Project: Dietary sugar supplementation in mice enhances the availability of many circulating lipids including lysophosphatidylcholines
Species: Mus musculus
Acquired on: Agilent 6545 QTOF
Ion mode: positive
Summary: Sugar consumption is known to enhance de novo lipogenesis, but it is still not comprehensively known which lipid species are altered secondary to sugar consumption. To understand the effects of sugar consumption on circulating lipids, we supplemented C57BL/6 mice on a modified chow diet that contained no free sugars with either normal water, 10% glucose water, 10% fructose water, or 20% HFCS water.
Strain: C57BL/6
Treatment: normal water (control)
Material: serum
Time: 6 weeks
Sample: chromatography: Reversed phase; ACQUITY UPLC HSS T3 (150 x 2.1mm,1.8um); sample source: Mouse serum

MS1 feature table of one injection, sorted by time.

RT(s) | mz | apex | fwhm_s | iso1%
1459 | 1000.9 | 1.6e3 | 5 | 66
1459 | 956.9 | 1.3e3 | 6 | 60
1459 | 989.9 | 1.0e3 | 4 | 47
1459 | 711.5 | 9.6e2 | 7 | 59
1459 | 936.9 | 7.8e2 | 5 | 41
1459 | 744.6 | 7.1e2 | 2 | -
1459 | 937.8 | 6.5e2 | 6 | 44
1459 | 907.8 | 3.9e2 | 5 | -
1459 | 935.8 | 3.7e2 | 3 | -
1459 | 977.9 | 2.8e2 | 2 | -
1460 | 1014.9 | 5.9e2 | 5 | -
1460 | 909.8 | 5.8e2 | 4 | -
1460 | 1026.9 | 5.6e2 | 6 | 82
1460 | 382.4 | 4.3e2 | 3 | -
1460 | 983.9 | 4.2e2 | 3 | -
1460 | 731.6 | 4.1e2 | 3 | -
1461 | 678.6 | 1.8e3 | 4 | 50
1461 | 381.4 | 9.4e2 | 6 | -
1461 | 721.6 | 9.2e2 | 5 | 60
1461 | 747.6 | 7.2e2 | 4 | 54
1461 | 1032.9 | 4.2e2 | 3 | -
1461 | 982.9 | 4.1e2 | 5 | -
1461 | 672.4 | 3.9e2 | 7 | -
1462 | 283.3 | 1.1e3 | 4 | -
1463 | 688.6 | 7.6e2 | 2 | -
1463 | 892.8 | 6.9e2 | 6 | 81
1463 | 515.4 | 6.9e2 | 10 | -
1463 | 1358.2 | 6.3e2 | 2 | -
1463 | 478.4 | 4.1e2 | 7 | -
1463 | 306.3 | 3.0e2 | 4 | -
1464 | 687.6 | 9.2e2 | 3 | -
1464 | 1294.1 | 4.6e2 | 3 | 118
1464 | 765.6 | 3.8e2 | 7 | -
1465 | 912.8 | 5.4e2 | 10 | -
1465 | 892.5 | 3.9e2 | 10 | -
1465 | 305.2 | 1.1e3 | 5 | -
1465 | 159.1 | 1.1e3 | 6 | -
1465 | 918.8 | 5.6e2 | 7 | 58
1465 | 792.6 | 4.3e2 | 3 | -
1465 | 737.7 | 4.1e2 | 6 | -
1466 | 151.1 | 1.7e3 | 2 | -
1466 | 991.9 | 8.7e2 | 3 | 74
1466 | 663.5 | 5.9e2 | 9 | -
1466 | 314.3 | 4.9e2 | 4 | -
1466 | 944.9 | 4.5e2 | 5 | 68
1466 | 218.2 | 4.1e2 | 5 | -
1466 | 301.3 | 4.0e2 | 6 | -
1466 | 207.2 | 1.2e3 | 7 | -
1466 | 187.1 | 1.1e3 | 5 | -
1466 | 285.3 | 9.7e2 | 6 | -
1466 | 235.2 | 9.7e2 | 6 | -
1466 | 288.3 | 8.5e2 | 5 | -
1466 | 191.2 | 6.4e2 | 6 | -
1466 | 651.6 | 5.8e2 | 5 | -
1466 | 152.2 | 3.5e2 | 2 | -
1467 | 150.1 | 8.4e2 | 5 | -
1467 | 173.1 | 7.0e2 | 5 | -
1467 | 255.2 | 6.6e2 | 5 | -
1467 | 190.2 | 5.9e2 | 6 | -
1467 | 231.2 | 5.1e2 | 6 | -
1467 | 648.6 | 2.9e2 | 2 | -
1467 | 179.2 | 1.4e3 | 6 | -
1467 | 261.3 | 1.4e3 | 7 | 29
1467 | 1315.2 | 7.6e2 | 5 | 114
1467 | 230.2 | 5.7e2 | 5 | -
1467 | 367.3 | 5.2e2 | 10 | -
1467 | 275.3 | 3.9e2 | 5 | -
1468 | 165.2 | 1.7e3 | 6 | -
1468 | 221.2 | 1.3e3 | 7 | -
1468 | 245.2 | 1.3e3 | 7 | -
1468 | 260.2 | 8.0e2 | 5 | -
1468 | 202.2 | 4.4e2 | 4 | -
1468 | 241.2 | 4.3e2 | 5 | -
1468 | 327.3 | 4.2e2 | 5 | -
1468 | 736.7 | 3.9e2 | 5 | -
1468 | 313.3 | 1.2e3 | 6 | -
1468 | 244.2 | 1.2e3 | 6 | -
1468 | 271.2 | 7.4e2 | 8 | -
1468 | 249.3 | 6.2e2 | 6 | -
1468 | 194.2 | 4.2e2 | 5 | -
1468 | 664.5 | 3.4e2 | 4 | -
1469 | 836.8 | 8.4e2 | 4 | 64
1469 | 299.3 | 7.4e2 | 7 | -
1469 | 274.3 | 5.1e2 | 5 | -
1470 | 151.1 | 8.9e2 | 2 | -
1470 | 391.3 | 3.5e2 | 8 | -
1471 | 687.5 | 6.0e2 | 5 | -
1472 | 283.3 | 1.0e3 | 6 | -
1472 | 946.9 | 5.4e2 | 13 | 93
1472 | 529.4 | 5.3e2 | 8 | -
1472 | 972.9 | 4.2e2 | 4 | -
1472 | 990.9 | 4.0e2 | 6 | 88
1472 | 1044.0 | 4.0e2 | 4 | -
1472 | 239.2 | 3.4e2 | 10 | -
1472 | 958.9 | 1.3e3 | 8 | 78
1472 | 976.9 | 1.0e3 | 5 | 80
1472 | 984.9 | 9.1e2 | 6 | 62
1472 | 1346.2 | 9.0e2 | 4 | 85
1472 | 990.9 | 5.1e2 | 4 | 69
1472 | 227.2 | 3.8e2 | 3 | -
1473 | 914.9 | 1.5e3 | 5 | 57
1473 | 880.8 | 8.5e2 | 5 | 69
1473 | 950.9 | 5.6e2 | 5 | 51
1473 | 936.6 | 3.8e2 | 22 | -
1473 | 723.6 | 1.6e3 | 4 | 54
1473 | 1002.9 | 8.8e2 | 6 | 68
1473 | 1034.9 | 6.1e2 | 4 | 64
1474 | 964.9 | 1.3e3 | 5 | 81
1474 | 515.4 | 9.7e2 | 8 | -
1474 | 1008.9 | 8.9e2 | 5 | 66
1474 | 934.9 | 4.9e2 | 5 | -
1474 | 1372.2 | 3.5e2 | 2 | 106
1474 | 943.8 | 3.5e2 | 3 | -
1474 | 998.9 | 3.2e2 | 2 | -
1474 | 1029.0 | 7.4e2 | 5 | 59
1474 | 991.9 | 3.5e2 | 6 | -
1475 | 1017.0 | 3.6e2 | 9 | -
1475 | 715.6 | 3.4e2 | 8 | -
1475 | 1016.9 | 3.1e2 | 4 | -
1476 | 482.4 | 3.5e2 | 11 | -
1476 | 429.4 | 3.4e2 | 7 | -
1477 | 744.7 | 8.9e2 | 4 | 60
1477 | 1334.2 | 4.5e2 | 4 | 133
1477 | 969.8 | 4.3e2 | 7 | -
1477 | 876.8 | 3.0e2 | 4 | -
1477 | 516.4 | 2.7e2 | 4 | -
1477 | 283.3 | 1.2e3 | 8 | -
1477 | 1038.9 | 2.6e2 | 2 | -
1478 | 968.8 | 3.9e2 | 3 | -
1478 | 1348.2 | 7.8e2 | 4 | 83
1479 | 654.6 | 1.1e3 | 5 | 48
1479 | 1323.2 | 3.3e2 | 2 | -
1479 | 820.5 | 2.9e2 | 3 | -
1479 | 372.4 | 3.9e2 | 3 | -
1480 | 706.7 | 1.0e3 | 6 | -
1480 | 707.7 | 8.0e2 | 6 | 43
1480 | 940.9 | 7.1e2 | 13 | 70
1480 | 920.9 | 5.3e2 | 5 | -
1480 | 1336.2 | 3.9e2 | 6 | -
1480 | 915.9 | 3.4e2 | 3 | -
1481 | 381.4 | 5.7e2 | 6 | -
1483 | 948.9 | 5.4e2 | 5 | 86
1483 | 1013.0 | 5.4e2 | 6 | 83
1483 | 478.4 | 3.9e2 | 13 | -
1483 | 1031.0 | 3.4e2 | 7 | -
1483 | 766.5 | 3.1e2 | 4 | -
1484 | 986.9 | 1.8e3 | 5 | 74
1484 | 942.9 | 1.1e3 | 6 | -
1484 | 1001.0 | 6.2e2 | 4 | 81
1484 | 699.6 | 5.8e2 | 3 | -
1484 | 908.9 | 5.2e2 | 5 | -
1484 | 895.8 | 5.0e2 | 3 | -
1484 | 838.8 | 4.4e2 | 3 | -
1484 | 1350.2 | 3.8e2 | 2 | 98
1484 | 922.8 | 3.1e2 | 2 | -
1484 | 283.3 | 1.2e3 | 2 | -
1484 | 565.6 | 3.1e2 | 2 | -
1484 | 974.9 | 7.5e2 | 5 | 76
1485 | 943.9 | 8.5e2 | 6 | 42
1485 | 1005.0 | 4.3e2 | 3 | -
1485 | 720.7 | 3.4e2 | 4 | -
1485 | 502.4 | 3.3e2 | 15 | -
1486 | 229.2 | 9.2e2 | 7 | -
1486 | 968.9 | 5.6e2 | 4 | 54
1486 | 689.6 | 4.3e2 | 5 | -
1486 | 257.2 | 1.5e3 | 7 | 27
1486 | 673.6 | 1.2e3 | 8 | 54
1486 | 1319.2 | 6.9e2 | 4 | 100
1486 | 201.2 | 6.7e2 | 8 | -
1486 | 239.2 | 4.1e2 | 4 | -
1486 | 243.2 | 1.6e3 | 7 | -
1486 | 189.2 | 9.2e2 | 7 | -
1486 | 992.9 | 7.5e2 | 6 | 72
1486 | 313.3 | 5.0e2 | 6 | -
1487 | 217.2 | 7.8e2 | 7 | -
1487 | 179.2 | 4.2e2 | 6 | -
1487 | 207.2 | 4.1e2 | 6 | -
1487 | 967.9 | 4.1e2 | 5 | -
1487 | 235.2 | 3.7e2 | 5 | -
1487 | 187.1 | 3.7e2 | 3 | -
1487 | 247.2 | 8.4e2 | 8 | -
1487 | 193.2 | 7.9e2 | 5 | -
1487 | 651.6 | 6.6e2 | 6 | 62
1487 | 245.2 | 5.5e2 | 8 | -
1487 | 221.2 | 3.8e2 | 4 | -
1487 | 473.4 | 2.9e2 | 7 | -
1488 | 215.2 | 1.3e3 | 7 | -
1488 | 259.2 | 1.1e3 | 6 | -
1488 | 203.2 | 9.9e2 | 6 | -
1488 | 273.3 | 7.7e2 | 7 | -
1488 | 151.1 | 6.2e2 | 6 | -
1488 | 737.7 | 4.7e2 | 5 | 63
1488 | 205.2 | 4.6e2 | 9 | -
1488 | 386.4 | 1.7e3 | 7 | 33
1488 | 287.3 | 1.0e3 | 7 | -
1488 | 219.2 | 8.1e2 | 9 | -
1488 | 261.3 | 4.9e2 | 6 | -
1488 | 663.5 | 3.4e2 | 9 | -
1489 | 283.3 | 1.4e3 | 5 | -
1489 | 233.2 | 8.1e2 | 7 | -
1489 | 372.4 | 7.2e2 | 7 | -
1489 | 260.2 | 3.9e2 | 5 | -
1489 | 864.5 | 2.6e2 | 5 | -
1489 | 165.2 | 5.1e2 | 6 | -
1489 | 526.4 | 3.1e2 | 7 | -
1490 | 244.2 | 4.1e2 | 5 | -
1490 | 647.6 | 4.5e2 | 2 | -
1490 | 980.6 | 2.6e2 | 6 | -
1491 | 836.6 | 4.1e2 | 8 | -
1491 | 1272.2 | 1.1e3 | 4 | 118
1491 | 429.4 | 9.6e2 | 8 | 34
1491 | 482.4 | 3.8e2 | 12 | -
1491 | 994.9 | 3.6e2 | 4 | -
1492 | 678.5 | 3.4e2 | 12 | -
1493 | 946.9 | 4.0e2 | 3 | -
1493 | 948.9 | 3.6e2 | 6 | -
1493 | 920.9 | 3.5e2 | 4 | -
1493 | 722.5 | 3.5e2 | 6 | -
1494 | 438.4 | 3.2e2 | 4 | -
1494 | 257.3 | 3.1e2 | 9 | -
1495 | 1041.0 | 4.1e2 | 5 | 86
1495 | 1017.0 | 3.7e2 | 4 | -
1495 | 283.3 | 1.4e3 | 10 | -
1495 | 970.9 | 6.0e2 | 5 | 77
1496 | 944.9 | 1.7e3 | 6 | 71
1496 | 338.3 | 9.6e2 | 46 | -
1496 | 788.5 | 3.1e2 | 4 | -
1496 | 962.9 | 1.8e3 | 5 | 77
1496 | 682.7 | 1.3e3 | 5 | 42
1496 | 1015.0 | 1.1e3 | 5 | 71
1496 | 1003.0 | 5.8e2 | 6 | 72
1497 | 989.0 | 1.4e3 | 7 | 74
1497 | 977.0 | 6.6e2 | 5 | 71
1497 | 1029.0 | 4.7e2 | 4 | 93
1497 | 634.5 | 3.6e2 | 7 | -
1497 | 908.6 | 3.2e2 | 3 | -
1498 | 239.2 | 5.1e2 | 20 | -
1499 | 820.5 | 3.2e2 | 5 | -
1499 | 656.5 | 2.8e2 | 4 | -
1500 | 765.6 | 5.0e2 | 61 | -
1500 | 529.4 | 7.2e2 | 25 | -
1500 | 805.5 | 2.4e2 | 3 | -
1501 | 515.4 | 1.1e3 | 26 | -
1504 | 766.5 | 2.7e2 | 5 | -
1504 | 397.4 | 5.0e2 | 7 | -
1504 | 478.4 | 4.7e2 | 33 | -
1504 | 936.6 | 4.6e2 | 48 | -
1505 | 862.9 | 9.0e2 | 6 | 61
1505 | 980.6 | 2.9e2 | 7 | -
1506 | 227.2 | 6.0e2 | 38 | -
1506 | 473.4 | 3.6e2 | 11 | -
1506 | 864.5 | 3.1e2 | 5 | -
1506 | 908.6 | 2.8e2 | 5 | -
1506 | 283.3 | 1.3e3 | 7 | -
1506 | 946.9 | 8.6e2 | 6 | -
1507 | 515.4 | 1.1e3 | 7 | -
1507 | 1017.0 | 7.7e2 | 5 | 67
1507 | 991.0 | 5.8e2 | 5 | 81
1508 | 370.4 | 1.4e3 | 6 | -
1508 | 947.9 | 5.3e2 | 6 | -
1508 | 920.9 | 7.0e2 | 5 | 87
1508 | 792.6 | 4.6e2 | 63 | -
1508 | 973.9 | 3.7e2 | 3 | -
1509 | 670.7 | 5.6e2 | 5 | -
1512 | 515.4 | 1.0e3 | 3 | -
1513 | 529.4 | 6.7e2 | 32 | -
1514 | 440.4 | 4.4e2 | 75 | -
1514 | 836.6 | 3.3e2 | 7 | -
1515 | 788.5 | 3.5e2 | 3 | -
1515 | 283.3 | 1.3e3 | 8 | -
1515 | 766.5 | 3.1e2 | 3 | -
1516 | 526.4 | 3.3e2 | 23 | -
1517 | 908.6 | 3.4e2 | 8 | -
1519 | 239.2 | 5.6e2 | 11 | -
1519 | 700.4 | 2.8e2 | 4 | -
1520 | 722.5 | 2.7e2 | 4 | -
1520 | 980.6 | 3.5e2 | 2 | -
1520 | 634.5 | 2.9e2 | 4 | -
1521 | 672.4 | 3.5e2 | 8 | -
1522 | 678.5 | 3.4e2 | 11 | -
1522 | 526.4 | 2.8e2 | 3 | -
1522 | 1264.2 | 3.4e2 | 4 | -
1523 | 893.5 | 3.1e2 | 9 | -
1524 | 515.4 | 1.3e3 | 20 | -
1525 | 656.4 | 2.7e2 | 3 | -
1525 | 488.4 | 3.8e2 | 5 | -
1525 | 788.5 | 3.2e2 | 6 | -
1526 | 744.5 | 2.7e2 | 3 | -
1527 | 283.3 | 1.1e3 | 11 | -
1527 | 700.4 | 2.6e2 | 4 | -
1531 | 690.6 | 3.1e2 | 5 | -
1532 | 482.4 | 2.9e2 | 3 | -
1533 | 473.4 | 3.7e2 | 20 | -
1535 | 515.4 | 1.1e3 | 2 | -
1535 | 792.6 | 3.6e2 | 4 | -
1537 | 283.3 | 1.1e3 | 3 | -
1537 | 526.4 | 2.9e2 | 7 | -
1540 | 283.3 | 1.1e3 | 2 | -
1541 | 836.6 | 3.1e2 | 16 | -
1541 | 672.4 | 3.4e2 | 8 | -
1541 | 766.5 | 3.0e2 | 3 | -
1542 | 864.5 | 2.9e2 | 10 | -
1545 | 257.2 | 2.9e2 | 4 | -
1546 | 634.5 | 3.8e2 | 4 | -
1546 | 283.3 | 1.1e3 | 5 | -
1547 | 239.2 | 6.6e2 | 14 | -
1547 | 478.4 | 4.2e2 | 18 | -
1547 | 936.6 | 3.8e2 | 38 | -
1547 | 482.4 | 3.3e2 | 38 | -
1547 | 515.4 | 1.1e3 | 12 | -
1552 | 908.6 | 2.4e2 | 4 | -
1552 | 849.5 | 3.6e2 | 9 | -
1553 | 526.4 | 3.2e2 | 4 | -
1554 | 515.4 | 1.5e3 | 10 | -
1555 | 744.5 | 3.4e2 | 5 | -
1556 | 283.3 | 9.5e2 | 6 | -
1558 | 788.5 | 2.6e2 | 5 | -
1559 | 473.4 | 3.5e2 | 13 | -
1559 | 678.5 | 2.8e2 | 3 | -
1560 | 672.4 | 3.3e2 | 15 | -
1560 | 761.5 | 2.6e2 | 4 | -
1560 | 515.4 | 1.4e3 | 3 | -
1560 | 700.4 | 3.2e2 | 5 | -
1562 | 805.5 | 3.4e2 | 9 | -
1567 | 836.6 | 3.5e2 | 10 | -
1568 | 700.4 | 3.6e2 | 9 | -
1568 | 515.4 | 1.3e3 | 10 | -
1569 | 529.4 | 7.7e2 | 42 | -
1569 | 283.3 | 1.2e3 | 14 | -
1570 | 766.5 | 2.8e2 | 6 | -
1574 | 239.2 | 5.1e2 | 25 | -
1574 | 515.4 | 1.2e3 | 10 | -
1575 | 744.5 | 2.9e2 | 5 | -
1579 | 473.4 | 4.7e2 | 19 | -
1581 | 792.6 | 4.3e2 | 74 | -
1582 | 515.4 | 1.1e3 | 2 | -
1582 | 239.2 | 4.7e2 | 4 | -
1582 | 283.3 | 1.0e3 | 4 | -
1583 | 766.5 | 3.0e2 | 3 | -
1584 | 515.4 | 1.4e3 | 27 | -
1584 | 239.2 | 3.3e2 | 2 | -
1584 | 836.6 | 2.9e2 | 2 | -
1584 | 880.6 | 2.6e2 | 4 | -
1585 | 283.3 | 9.9e2 | 13 | -
1586 | 908.6 | 3.2e2 | 11 | -
1586 | 936.6 | 3.1e2 | 4 | -
1586 | 722.5 | 2.6e2 | 4 | -
1590 | 239.2 | 4.4e2 | 5 | -
1590 | 678.5 | 2.8e2 | 12 | -
1590 | 980.6 | 2.8e2 | 5 | -
1591 | 488.4 | 4.6e2 | 46 | -
1591 | 722.5 | 2.7e2 | 4 | -
1592 | 908.6 | 2.7e2 | 4 | -
1592 | 478.4 | 4.2e2 | 41 | -
1593 | 766.5 | 3.3e2 | 6 | -
1594 | 700.4 | 3.1e2 | 7 | -
1594 | 820.5 | 3.0e2 | 3 | -
1595 | 482.4 | 4.0e2 | 3 | -
1595 | 980.6 | 3.1e2 | 4 | -
1595 | 530.4 | 2.8e2 | 4 | -
1596 | 526.4 | 3.1e2 | 11 | -
1597 | 744.5 | 3.0e2 | 2 | -
1598 | 239.2 | 4.5e2 | 9 | -
1598 | 656.4 | 3.3e2 | 4 | -
1598 | 283.3 | 1.1e3 | 12 | -
1598 | 488.4 | 3.3e2 | 14 | -
1599 | 836.6 | 3.2e2 | 7 | -
1602 | 239.2 | 4.3e2 | 5 | -
1602 | 908.6 | 2.6e2 | 2 | -
1604 | 526.4 | 3.4e2 | 8 | -
1610 | 700.4 | 3.0e2 | 7 | -
1614 | 283.3 | 1.0e3 | 6 | -
